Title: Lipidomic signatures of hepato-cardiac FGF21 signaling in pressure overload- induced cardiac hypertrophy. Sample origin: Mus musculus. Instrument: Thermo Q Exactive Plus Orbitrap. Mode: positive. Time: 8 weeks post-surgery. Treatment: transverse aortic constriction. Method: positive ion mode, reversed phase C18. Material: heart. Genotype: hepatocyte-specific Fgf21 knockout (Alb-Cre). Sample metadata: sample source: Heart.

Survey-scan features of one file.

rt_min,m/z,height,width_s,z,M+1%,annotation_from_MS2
5.49,750.5079,2.6e6,8,-,-,PE 37:6; C42H72NO8P [M+H]+
5.52,768.5551,3.7e6,8,1,44,
5.59,814.5395,9.2e6,9,1,52,
5.59,235.1918,2.4e6,54,-,-,
5.59,214.1551,1.7e6,47,-,-,
5.62,764.5238,1.4e7,9,1,49,
5.65,197.1287,2.2e6,28,-,-,
5.65,738.5079,1.7e6,7,-,-,PE 36:5; C41H72NO8P [M+H]+
5.68,790.5396,1.2e7,9,1,50,
5.68,776.5239,6.5e6,11,1,48,
5.68,208.1446,1.9e6,43,-,-,
5.68,882.6022,1.6e6,9,1,55,
5.71,816.5911,2.6e6,11,1,55,
5.74,744.5549,7.1e6,8,1,39,C41H79NO8P+
5.74,776.5599,1.9e6,8,-,-,C45H79NO7P+
5.77,794.5715,4.9e6,11,1,41,
5.77,858.6023,3.1e6,8,1,76,PC 42:8; C50H84NO8P [M+H]+
5.77,828.5509,2.2e6,27,-,-,
5.80,703.5764,9.9e7,8,1,38,
5.84,806.5656,3.2e9,12,1,47,
5.84,184.0734,6.2e7,10,-,-,C5H15NO4P+
5.84,201.7665,2.3e6,10,-,-,
5.87,740.5235,5.4e6,12,1,47,
5.87,651.5351,2.4e6,10,1,43,
5.87,790.5772,2.1e6,14,1,48,C46H81NO7P+
5.90,772.5292,5.0e7,8,1,48,C45H75NO7P+
5.90,369.3514,2.8e6,10,-,-,C27H45+
5.97,706.5393,1.2e7,12,1,38,PC 30:0; C38H76NO8P [M+H]+
5.97,778.5759,2.1e6,11,1,52,
6.00,450.4306,3.8e6,7,-,-,
6.00,770.5706,2.9e6,15,1,56,C43H81NO8P+
6.03,832.5828,3.3e8,9,1,49,
6.03,746.5130,2.1e6,9,1,43,
6.03,854.5669,1.4e6,10,1,44,
6.09,729.5918,7.8e6,10,1,44,SM 36:2;O2; C41H81N2O6P [M+H]+
6.13,951.6447,3.0e6,10,1,62,
6.13,234.1601,2.1e6,23,-,-,
6.13,247.1998,2.0e6,23,-,-,
6.13,196.1446,1.7e6,19,-,-,C10H18N3O+
6.13,279.2066,1.5e6,23,-,-,
6.16,836.5446,3.5e7,10,1,52,PS 40:6; C46H78NO10P [M+H]+
6.16,734.5134,3.5e6,8,-,-,
6.16,264.2182,2.1e6,14,-,-,
6.16,190.1340,2.0e6,37,-,-,
6.16,202.1440,1.7e6,12,-,-,
6.19,732.5554,3.5e7,14,1,42,
6.19,766.5749,4.1e6,12,1,43,PC O-36:5; C44H80NO7P [M+H]+
6.25,764.5238,7.7e8,10,1,46,
6.25,627.5358,4.7e7,8,1,43,
6.25,858.6013,1.5e7,8,1,46,PC 42:8; C50H84NO8P [M+H]+
6.25,904.5917,9.7e6,10,1,51,
6.25,623.5043,8.6e6,10,1,40,
6.25,887.5653,8.5e6,8,1,52,
6.25,879.6230,7.0e6,12,1,52,
6.25,946.6388,3.3e6,10,1,55,
6.25,1002.6650,2.5e6,10,1,57,
6.29,782.5678,1.3e9,8,1,49,
6.29,184.0735,2.9e7,27,1,6,
6.35,722.5132,4.0e6,10,1,53,
6.35,748.5291,3.3e6,10,-,-,
6.39,808.5840,4.7e8,10,1,51,
6.42,790.5380,4.6e8,8,1,44,
6.42,649.5199,5.2e6,10,1,45,
6.42,905.6390,4.6e6,10,1,66,
6.42,774.5449,2.4e6,10,-,-,
6.42,742.5761,2.2e6,10,1,45,PC O-34:3; C42H80NO7P [M+H]+
6.45,820.5846,2.3e7,10,1,50,
6.45,705.5919,1.8e7,8,1,39,SM 34:0;O2; C39H81N2O6P [M+H]+
6.49,603.5354,7.5e6,10,1,39,C39H71O4+
6.49,863.5661,1.4e6,8,-,-,
6.49,880.5920,1.4e6,8,-,-,
6.55,758.5671,7.7e8,12,1,39,C42H81NO8P+
6.55,790.5720,3.7e8,12,1,56,
6.55,577.5199,3.0e7,11,1,39,C37H69O4+
6.55,834.6017,1.4e7,13,1,47,
6.55,766.5597,5.6e6,10,1,43,
6.55,749.5347,3.2e6,12,1,40,
6.58,864.6334,3.2e6,11,1,48,
6.61,812.5435,2.6e6,13,1,45,
6.65,724.5288,2.7e6,10,-,-,
6.68,816.5551,4.3e6,8,1,48,
6.71,820.5855,9.3e7,10,1,47,
6.71,740.5242,4.9e7,10,1,46,PE 36:4; C41H74NO8P [M+H]+
6.71,816.5911,4.5e7,10,1,53,PC O-40:8; C48H82NO7P [M+H]+
6.71,717.5918,1.4e7,10,1,41,SM 35:1;O2; C40H81N2O6P [M+H]+
6.74,784.5855,2.4e8,12,1,48,
6.74,651.5355,2.9e6,13,1,45,
6.74,867.5869,1.5e6,11,1,49,
6.78,965.6601,1.9e6,13,1,64,
6.84,720.5550,9.2e6,11,1,45,PC 31:0; C39H78NO8P [M+H]+
6.84,185.1367,3.4e6,106,-,-,
6.84,846.6015,2.6e6,11,1,52,
6.87,792.5901,1.8e8,13,1,50,PC O-38:6; C46H82NO7P [M+H]+
6.87,603.5354,2.6e6,22,-,-,
6.87,155.1180,2.6e6,106,-,-,C8H15N2O+
6.87,202.1439,1.7e6,19,-,-,
6.87,238.1631,1.5e6,63,-,-,
6.90,766.5398,6.5e7,11,1,47,
6.90,778.5399,5.7e6,11,1,44,
6.90,170.1540,3.1e6,106,-,-,
